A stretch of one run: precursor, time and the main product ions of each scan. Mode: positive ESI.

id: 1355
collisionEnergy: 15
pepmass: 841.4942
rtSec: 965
mzs: [110.0719,120.0797,129.1051,136.0760,645.7540,700.4849,767.2193,776.1605,798.3115,799.2163,803.6125,807.1877,829.2231,838.4889]
intensities: [0.731,0.826,0.588,1.000,0.450,0.563,0.486,0.974,0.559,0.522,0.638,0.559,0.638,0.456]

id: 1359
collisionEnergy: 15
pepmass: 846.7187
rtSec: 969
mzs: [110.0720,120.0827,558.5335,608.2679,631.9606,662.0375,726.1459,751.8561,787.2289,795.0665,802.0767,816.9946,822.1525,827.4031]
intensities: [0.868,0.552,0.782,0.546,0.563,0.632,0.718,0.558,0.764,0.563,0.862,1.000,0.759,0.902]

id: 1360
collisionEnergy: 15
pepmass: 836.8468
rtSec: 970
mzs: [650.6954,661.5844,682.9426,736.5795,736.9946,745.1036,756.4076,799.8005,805.3979,805.6851,811.4442,812.3768,831.7599,834.2324]
intensities: [0.518,0.524,0.702,0.690,0.536,0.524,0.685,0.994,0.720,0.536,0.649,0.583,1.000,0.613]

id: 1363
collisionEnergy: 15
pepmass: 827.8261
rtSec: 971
mzs: [231.1245,357.1748,439.9185,714.7781,742.1033,747.9929,759.9739,764.6671,780.0316,809.8890,811.2945,814.9717,819.6956,822.8648]
intensities: [0.175,0.213,0.168,0.447,0.261,0.368,0.317,0.193,0.187,0.616,0.299,1.000,0.229,0.213]

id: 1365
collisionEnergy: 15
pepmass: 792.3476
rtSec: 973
mzs: [110.0697,129.1033,138.0759,242.8716,393.7968,480.2520,567.6986,584.3160,638.0853,747.0858,749.8463,756.1394,756.6233,781.6204]
intensities: [0.902,0.519,0.624,0.692,0.586,0.511,0.805,0.542,0.481,1.000,0.542,0.519,0.542,0.805]

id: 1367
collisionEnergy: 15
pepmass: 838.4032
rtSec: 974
mzs: [239.8368,494.0253,601.8147,650.3148,661.5933,738.4516,741.0927,741.8380,782.4808,809.5256,811.1991,827.1083,830.1091,832.8668]
intensities: [0.709,0.433,0.419,0.819,0.478,0.768,0.671,0.626,0.432,0.890,0.587,1.000,0.632,0.961]

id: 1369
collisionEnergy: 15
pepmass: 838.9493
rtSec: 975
mzs: [210.8907,284.2028,478.1814,657.0311,689.5866,714.0773,722.9364,744.5967,781.6727,787.9172,804.8831,810.0563,810.7239,827.8637]
intensities: [0.375,0.371,0.345,0.415,0.370,0.354,0.441,0.363,0.424,0.952,0.419,1.000,0.935,0.424]

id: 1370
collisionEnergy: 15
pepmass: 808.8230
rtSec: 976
mzs: [233.1630,298.9074,345.1386,391.1598,561.7699,581.7538,582.1387,629.2641,693.9870,716.0161,721.3317,730.8431,764.7443,802.0989]
intensities: [0.395,1.000,0.366,0.355,0.326,0.297,0.314,0.343,0.308,0.518,0.297,0.372,0.343,0.320]

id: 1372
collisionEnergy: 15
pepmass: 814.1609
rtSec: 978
mzs: [120.0826,181.1370,221.1206,412.2013,458.2727,580.8678,599.5682,607.2997,619.9850,631.4826,667.7215,749.8723,755.3984,765.2051]
intensities: [0.631,0.692,0.738,0.723,0.831,0.861,0.631,0.662,0.785,1.000,0.708,0.615,0.677,0.708]

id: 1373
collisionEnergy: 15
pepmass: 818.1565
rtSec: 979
mzs: [222.1093,240.1664,277.8808,291.1046,459.2494,534.1910,638.9799,646.8565,648.3152,653.6517,664.7363,754.0253,772.3357,815.9216]
intensities: [0.571,0.730,0.635,0.587,0.984,0.556,0.714,0.984,0.619,1.000,0.920,0.857,0.937,0.778]

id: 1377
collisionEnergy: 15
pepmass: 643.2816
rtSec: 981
mzs: [140.9602,178.0609,206.9295,277.7442,283.0189,380.8956,431.6516,437.3188,463.2169,465.2354,507.3002,509.6538,513.7493,643.2822]
intensities: [0.248,0.248,0.272,0.408,0.812,0.248,0.243,0.384,0.467,0.219,0.248,0.253,0.360,1.000]

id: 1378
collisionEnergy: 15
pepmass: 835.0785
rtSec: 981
mzs: [249.8197,268.0255,486.0650,496.7436,564.2642,597.2750,637.6470,661.3179,682.4792,699.9844,721.2674,788.7079,791.6194,801.8802]
intensities: [0.524,0.405,0.373,0.397,0.516,0.508,0.397,0.437,0.413,0.476,0.460,0.444,1.000,0.405]

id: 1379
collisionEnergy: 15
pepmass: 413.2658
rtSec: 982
mzs: [140.8959,153.0031,204.8316,204.8383,248.8293,250.1916,256.8546,257.8215,267.8029,319.8127,322.7711,339.7789,349.7531,355.8062]
intensities: [0.412,0.386,1.000,0.391,0.816,0.324,0.456,0.465,0.552,0.430,0.360,0.377,0.360,0.368]

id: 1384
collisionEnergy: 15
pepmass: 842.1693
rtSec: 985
mzs: [414.1645,462.2592,512.6958,546.7765,693.6501,707.3770,712.3672,747.0933,770.2318,779.4951,781.1024,797.2186,800.6342,813.3814]
intensities: [0.695,0.453,0.368,0.358,0.589,0.368,0.389,0.358,0.453,0.884,0.379,0.368,0.453,1.000]

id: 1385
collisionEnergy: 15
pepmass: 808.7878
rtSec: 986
mzs: [184.0755,184.1275,269.1286,322.1591,454.2670,593.2827,645.5817,706.0313,729.1321,739.7305,764.0630,775.7291,792.4342,793.8010]
intensities: [0.586,0.986,0.514,0.786,0.586,0.686,1.000,0.929,0.614,0.529,0.543,0.657,0.600,0.729]

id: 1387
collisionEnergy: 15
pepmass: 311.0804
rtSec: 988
mzs: [108.0489,154.0646,188.1808,209.8727,210.1645,210.8767,210.8872,211.8702,211.8786,227.8828,230.8414,233.8622,250.8995,251.9075]
intensities: [0.098,0.153,0.109,1.000,0.117,0.490,0.156,0.242,0.180,0.299,0.098,0.104,0.232,0.130]

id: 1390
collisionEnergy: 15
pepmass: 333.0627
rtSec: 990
mzs: [116.8779,140.9183,158.9278,172.0209,187.8304,187.8512,199.8289,203.8400,205.8450,215.8273,217.8440,251.8361,271.8458,274.8770]
intensities: [0.714,0.582,0.510,0.408,0.571,0.428,0.428,0.561,0.663,0.428,1.000,0.684,0.428,0.541]

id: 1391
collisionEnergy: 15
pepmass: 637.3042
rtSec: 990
mzs: [288.7974,311.7860,321.6560,327.0190,371.2007,374.8287,395.0275,443.6919,471.7799,538.4829,565.8979,575.1706,592.1940,593.2009]
intensities: [0.417,0.490,1.000,0.521,0.521,0.583,0.396,0.438,0.479,0.490,0.615,0.399,0.854,0.438]

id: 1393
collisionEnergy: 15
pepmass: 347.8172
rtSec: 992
mzs: [136.0600,136.0643,156.8884,187.8292,204.8290,204.8351,205.0116,205.8355,206.8314,222.8436,266.8330,267.8359,283.7660,297.1591]
intensities: [0.144,0.145,0.072,0.059,0.162,1.000,0.061,0.170,0.142,0.197,0.214,0.064,0.089,0.078]

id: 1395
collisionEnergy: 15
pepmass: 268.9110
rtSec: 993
mzs: [102.9277,112.9026,131.9487,133.0990,142.9333,144.8676,156.8873,170.9487,171.8574,203.8130,205.8624,207.8204,209.8725,248.8886]
intensities: [0.511,0.622,0.616,0.511,0.689,0.645,0.711,1.000,0.480,0.578,0.556,1.000,0.711,0.911]

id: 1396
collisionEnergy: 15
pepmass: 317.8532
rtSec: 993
mzs: [144.8708,171.8581,172.8609,172.8687,177.0691,185.8420,186.8736,189.8670,207.8338,217.8375,220.8282,241.8821,273.2788,300.8352]
intensities: [0.661,0.625,0.898,0.923,0.696,0.696,0.643,0.750,0.696,1.000,0.714,0.714,0.696,0.732]

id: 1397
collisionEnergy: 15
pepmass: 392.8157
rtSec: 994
mzs: [135.8533,156.8909,174.9015,195.8853,212.8234,214.8327,242.8087,244.8200,260.7924,276.1125,282.9812,300.7606,307.8668,333.7878]
intensities: [0.273,1.000,0.429,0.312,0.273,0.356,0.306,0.552,0.299,0.299,0.286,0.279,0.259,0.317]

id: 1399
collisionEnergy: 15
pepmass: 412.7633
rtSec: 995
mzs: [127.9008,259.7649,260.7732,265.8024,265.8126,267.8088,267.8489,272.2138,279.8445,304.7589,329.8143,355.8018,356.8019,369.8420]
intensities: [0.233,0.265,0.640,0.450,1.000,0.373,0.243,0.341,0.265,0.265,0.254,0.465,0.389,0.411]

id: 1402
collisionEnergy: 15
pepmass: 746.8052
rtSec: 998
mzs: [306.9041,392.8169,409.8846,451.9078,475.7341,484.4785,520.6924,543.7068,585.7242,601.1297,617.5789,658.5615,728.1822,744.4477]
intensities: [0.708,0.683,0.732,0.659,0.927,0.683,0.659,0.732,0.976,0.659,0.976,0.951,1.000,0.683]

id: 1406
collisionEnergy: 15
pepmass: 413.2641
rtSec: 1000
mzs: [140.9627,256.8500,260.7661,261.7686,265.8071,278.7507,283.8184,298.7577,306.7843,310.8094,328.9178,350.7806,355.8027,413.2620]
intensities: [0.395,0.293,0.425,0.431,1.000,0.293,0.497,0.234,0.353,0.234,0.234,0.258,0.251,0.436]

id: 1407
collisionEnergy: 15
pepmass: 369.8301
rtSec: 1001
mzs: [111.9913,126.0946,136.0654,188.8410,188.8608,207.8967,217.8677,228.7903,235.8420,236.8381,266.7980,284.8766,328.9594,352.8509]
intensities: [0.758,0.484,0.742,0.468,1.000,0.677,0.516,0.568,0.581,0.484,0.709,0.629,0.693,0.548]

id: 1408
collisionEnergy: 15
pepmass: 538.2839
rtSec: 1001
mzs: [148.0023,148.0070,238.1643,250.0903,357.8070,373.7831,376.6975,384.7963,413.2619,413.2757,484.2409,484.2505,502.2667,503.2566]
intensities: [0.353,0.253,0.258,0.214,0.233,0.313,0.303,0.373,0.243,0.293,1.000,0.231,0.288,0.253]

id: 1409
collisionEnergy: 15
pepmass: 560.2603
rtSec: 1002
mzs: [152.0566,158.0900,186.1258,209.8324,223.1263,271.8434,281.8533,307.9632,332.8541,407.7207,444.3002,460.7402,525.5570,560.2614]
intensities: [0.056,0.049,0.039,0.071,0.120,0.045,0.049,0.041,0.037,0.042,0.041,0.044,0.055,1.000]

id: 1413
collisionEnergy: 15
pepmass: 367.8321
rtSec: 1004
mzs: [113.8686,177.8656,199.9953,239.8774,249.8331,250.8696,276.8376,284.8559,289.8530,295.1399,311.8064,312.8069,313.7958,350.8299]
intensities: [0.400,0.490,0.465,0.387,1.000,0.542,0.684,0.555,0.598,0.723,0.942,0.503,0.426,0.426]

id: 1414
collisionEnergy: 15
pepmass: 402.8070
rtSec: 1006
mzs: [139.9790,188.8589,191.9979,193.0191,214.8742,243.8384,250.8109,258.0294,261.0477,276.8294,278.7986,295.8064,315.7675,320.7484]
intensities: [0.421,0.395,0.829,0.395,0.408,0.447,0.460,0.960,0.697,0.434,1.000,0.513,0.671,0.536]

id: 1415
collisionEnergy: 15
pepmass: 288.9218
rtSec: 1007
mzs: [132.9051,139.9545,146.0695,148.0606,166.9564,172.8616,176.9059,195.8721,196.0809,203.0808,211.8597,212.8666,213.8551,254.8404]
intensities: [0.654,0.393,0.447,0.382,0.355,0.724,0.447,0.460,0.355,0.540,0.342,1.000,0.408,0.329]

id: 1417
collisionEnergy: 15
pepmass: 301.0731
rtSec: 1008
mzs: [128.8744,130.8763,141.0724,142.8756,158.9278,171.8403,194.8748,196.8530,200.8689,203.1161,209.8731,222.8484,226.9268,266.8855]
intensities: [0.530,0.394,0.454,0.697,0.454,1.000,0.470,0.546,0.514,0.560,0.833,0.515,0.591,0.621]

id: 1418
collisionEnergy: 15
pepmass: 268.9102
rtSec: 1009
mzs: [113.9332,123.8742,125.8940,150.9520,157.9594,171.8603,173.0813,187.8536,188.8519,189.8649,209.8773,210.8367,212.8663,256.9698]
intensities: [0.958,0.511,0.381,0.527,0.873,1.000,0.724,0.404,0.596,0.511,0.383,0.489,0.446,0.766]

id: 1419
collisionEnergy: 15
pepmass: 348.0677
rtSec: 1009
mzs: [136.0584,136.0652,141.0685,202.8409,204.8332,205.8341,222.8417,248.8284,249.8356,250.8369,266.8304,274.8262,284.8446,320.8384]
intensities: [0.037,0.180,0.047,0.050,1.000,0.151,0.114,0.061,0.045,0.059,0.151,0.049,0.055,0.039]

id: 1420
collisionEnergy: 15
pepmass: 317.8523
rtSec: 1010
mzs: [131.9009,137.9142,190.8766,192.8445,200.8410,200.8751,204.8295,218.8743,221.1300,233.2519,256.8416,261.8284,272.2824,304.0125]
intensities: [0.438,0.547,0.375,0.469,0.359,0.500,0.469,1.000,0.375,0.422,0.562,0.562,0.641,0.438]

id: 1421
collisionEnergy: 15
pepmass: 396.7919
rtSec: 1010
mzs: [186.8670,188.8590,244.8003,245.7999,249.8395,262.8071,278.8032,287.8101,290.7946,292.8111,293.8206,333.8179,334.7908,335.8087]
intensities: [0.461,1.000,0.634,0.564,0.659,0.539,0.667,0.487,0.487,0.474,0.970,1.000,0.692,0.628]

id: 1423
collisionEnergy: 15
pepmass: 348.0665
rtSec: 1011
mzs: [136.0637,204.8287,204.8340,205.8360,206.8284,220.8444,222.8449,242.9434,247.8846,257.8574,261.7898,264.8424,266.8336,302.8619]
intensities: [0.581,0.299,1.000,0.152,0.203,0.076,0.341,0.136,0.073,0.091,0.075,0.081,0.378,0.078]

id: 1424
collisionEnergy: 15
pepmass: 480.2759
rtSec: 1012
mzs: [105.0706,117.0684,126.0195,136.0633,143.0826,147.1181,177.1290,185.1293,225.2557,266.9214,320.2474,331.8311,347.8205,378.7124]
intensities: [0.581,0.667,0.551,0.859,0.756,1.000,0.628,0.900,0.731,0.705,0.769,0.603,0.577,0.564]

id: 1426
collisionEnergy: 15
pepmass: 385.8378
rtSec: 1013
mzs: [184.8859,200.8883,207.2179,212.8582,232.8705,232.9117,251.8707,267.8424,281.7838,286.7914,301.8405,301.8575,323.8263,357.8464]
intensities: [0.413,0.708,0.829,0.427,0.549,0.817,0.439,0.488,0.585,0.890,0.500,0.598,0.601,1.000]

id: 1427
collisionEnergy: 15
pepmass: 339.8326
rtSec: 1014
mzs: [143.0833,171.8585,172.8665,189.8368,190.8426,190.8737,202.8310,202.8869,203.0990,204.8366,225.2018,264.7902,293.9072,322.8341]
intensities: [0.365,1.000,0.438,0.583,0.438,0.375,0.375,0.500,0.365,0.427,0.448,0.500,0.417,0.365]

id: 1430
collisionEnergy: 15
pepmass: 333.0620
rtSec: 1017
mzs: [148.0569,174.8530,188.8356,204.8370,217.8429,232.2390,233.8330,240.8726,240.8987,249.8267,249.8356,251.8294,277.7868,319.2354]
intensities: [0.672,0.522,0.806,0.898,0.702,0.627,1.000,0.851,0.597,0.520,0.871,0.627,0.627,0.582]

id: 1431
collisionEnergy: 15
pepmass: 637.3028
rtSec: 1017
mzs: [371.7870,391.7333,428.0475,440.4735,440.7347,487.6844,510.6095,524.9014,525.7321,574.1927,575.9925,593.4783,593.9458,602.5607]
intensities: [0.500,0.529,0.500,0.735,0.485,0.632,0.588,0.794,0.603,0.706,0.647,0.941,0.529,1.000]

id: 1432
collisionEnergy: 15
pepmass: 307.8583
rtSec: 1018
mzs: [146.0579,187.8405,192.8720,195.8868,207.8758,209.8724,210.8734,210.8818,211.8719,211.8793,227.8834,233.8555,250.9030,269.9095]
intensities: [0.089,0.107,0.083,0.091,0.097,1.000,0.270,0.090,0.077,0.078,0.440,0.106,0.083,0.120]

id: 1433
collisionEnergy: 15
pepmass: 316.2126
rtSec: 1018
mzs: [116.9334,142.8914,147.1178,149.9035,170.9202,171.8576,177.9123,195.8802,206.1120,210.1358,212.8789,213.8449,217.8474,243.0932]
intensities: [0.642,0.544,0.736,0.679,0.830,0.830,0.660,1.000,0.736,0.528,0.547,0.547,0.830,0.679]

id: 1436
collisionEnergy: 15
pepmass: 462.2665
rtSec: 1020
mzs: [105.0728,160.1236,183.1161,199.1466,209.1333,213.1715,216.1835,240.1790,251.1501,252.0709,291.8769,331.3268,333.9369,337.2549]
intensities: [0.444,0.565,0.636,0.727,0.899,0.606,0.556,0.556,0.475,0.465,0.455,0.818,0.646,1.000]

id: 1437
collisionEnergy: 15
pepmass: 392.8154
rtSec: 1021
mzs: [156.8873,186.8698,201.8137,206.8821,211.8290,212.8254,218.8695,257.8296,258.8303,275.8378,288.7581,302.8170,310.8217,358.7596]
intensities: [1.000,0.396,0.374,0.659,0.681,0.662,0.374,0.363,0.604,0.517,0.363,0.802,0.406,0.494]

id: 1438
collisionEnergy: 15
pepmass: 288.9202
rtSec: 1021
mzs: [122.0323,144.8629,155.8936,172.8607,188.8408,204.8374,205.8382,209.8698,211.8638,212.8681,231.8288,232.8264,247.8826,259.1690]
intensities: [0.554,0.365,0.492,0.846,0.323,0.338,0.400,0.354,0.431,0.261,0.291,1.000,0.677,0.569]

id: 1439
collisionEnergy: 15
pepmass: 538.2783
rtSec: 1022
mzs: [148.0059,199.0682,231.0455,301.8663,390.7383,395.2499,408.2182,430.7346,450.0584,483.2432,484.2431,502.2568,503.7096,538.2769]
intensities: [1.000,0.681,0.528,0.514,0.681,0.526,0.583,0.583,1.000,0.542,0.583,0.944,0.833,0.694]

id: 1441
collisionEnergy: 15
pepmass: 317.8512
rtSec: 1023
mzs: [111.8925,124.9712,149.0610,174.1918,187.8804,214.8325,214.8371,214.8821,216.1213,227.8379,228.8600,240.8499,258.8607,269.3133]
intensities: [0.608,0.667,1.000,0.726,0.667,0.543,0.917,0.608,0.862,0.588,0.627,0.647,0.882,0.667]

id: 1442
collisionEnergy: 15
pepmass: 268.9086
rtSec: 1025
mzs: [100.0072,116.1088,141.9236,168.0799,169.0099,170.0188,187.0640,192.8683,196.8668,201.0485,210.9667,212.8279,233.8063]
intensities: [0.240,0.467,0.354,0.203,0.228,0.443,1.000,0.291,0.203,0.279,0.342,0.468,0.228]

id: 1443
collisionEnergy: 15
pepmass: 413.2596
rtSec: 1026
mzs: [174.8985,188.8553,248.8278,256.8450,264.7934,265.8158,267.8065,283.8148,283.8237,306.7616,320.8265,354.8113,355.7961,357.7981]
intensities: [0.318,0.341,0.311,0.470,0.402,1.000,0.576,0.380,0.383,0.311,0.280,0.348,0.492,0.288]

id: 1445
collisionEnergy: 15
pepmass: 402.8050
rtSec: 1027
mzs: [168.1387,190.8824,241.7923,244.8122,246.8968,263.9310,267.8094,284.7602,289.8567,292.8298,334.8135,337.0430,338.7591,340.7986]
intensities: [0.618,0.529,0.662,1.000,0.529,0.588,0.603,0.559,0.956,0.574,0.574,0.750,0.794,0.750]

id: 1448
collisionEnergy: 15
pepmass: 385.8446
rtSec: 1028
mzs: [248.9678,256.8457,256.8515,267.8132,274.8592,276.8150,279.8640,281.8271,282.7953,299.8367,300.8184,307.8308,318.8505,368.7998]
intensities: [0.570,1.000,0.667,0.449,0.438,0.526,0.493,0.645,0.438,0.395,0.515,0.427,0.603,0.449]

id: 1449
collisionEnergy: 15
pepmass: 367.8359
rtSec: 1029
mzs: [123.9950,158.0397,204.8344,233.8531,234.2510,243.7903,245.7930,246.8472,249.8359,256.8464,295.8441,310.8084,315.8698,323.2230]
intensities: [0.887,0.516,1.000,0.693,0.548,1.000,0.575,0.693,0.919,0.774,0.581,0.887,0.807,0.726]

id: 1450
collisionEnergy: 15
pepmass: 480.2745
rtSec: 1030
mzs: [105.0726,114.9202,144.9319,148.1208,178.9077,199.1523,231.0409,255.1760,337.2540,350.7736,355.0739,380.7648,425.7679,462.2650]
intensities: [0.734,0.754,0.677,0.800,0.877,0.554,0.822,1.000,0.769,0.615,0.631,0.738,0.615,0.800]

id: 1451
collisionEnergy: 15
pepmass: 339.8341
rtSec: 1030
mzs: [189.8483,189.8709,191.8494,204.8335,205.8653,207.8845,209.1258,217.9244,219.8613,224.8436,253.1699,279.8533,279.8606,282.8370]
intensities: [0.573,1.000,0.537,0.639,0.378,0.476,0.329,0.622,0.354,0.354,0.305,0.322,0.307,0.451]

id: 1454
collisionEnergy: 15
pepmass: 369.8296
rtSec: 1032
mzs: [137.0475,200.2424,219.9689,226.8306,248.8321,249.8347,250.8313,256.8429,265.8266,269.7939,284.8441,313.8498,327.8724,344.0172]
intensities: [0.651,0.810,0.905,0.683,0.635,0.952,0.873,0.667,0.587,0.667,0.476,0.952,0.714,1.000]

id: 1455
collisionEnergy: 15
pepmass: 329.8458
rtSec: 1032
mzs: [112.9233,132.9040,151.9134,189.8483,196.8898,209.8475,217.8437,249.8306,258.8575,270.8450,281.8192,287.9204,289.8520,314.2321]
intensities: [0.228,0.519,0.317,0.228,0.333,0.244,0.569,1.000,0.236,0.350,0.252,0.244,0.285,0.521]

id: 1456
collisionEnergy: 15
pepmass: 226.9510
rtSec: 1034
mzs: [129.0677,132.9007,185.8850]
intensities: [0.413,1.000,0.522]

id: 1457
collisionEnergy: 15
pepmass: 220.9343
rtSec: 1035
mzs: [134.1824,197.1287]
intensities: [0.403,1.000]

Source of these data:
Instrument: Waters SYNAPT G2-S
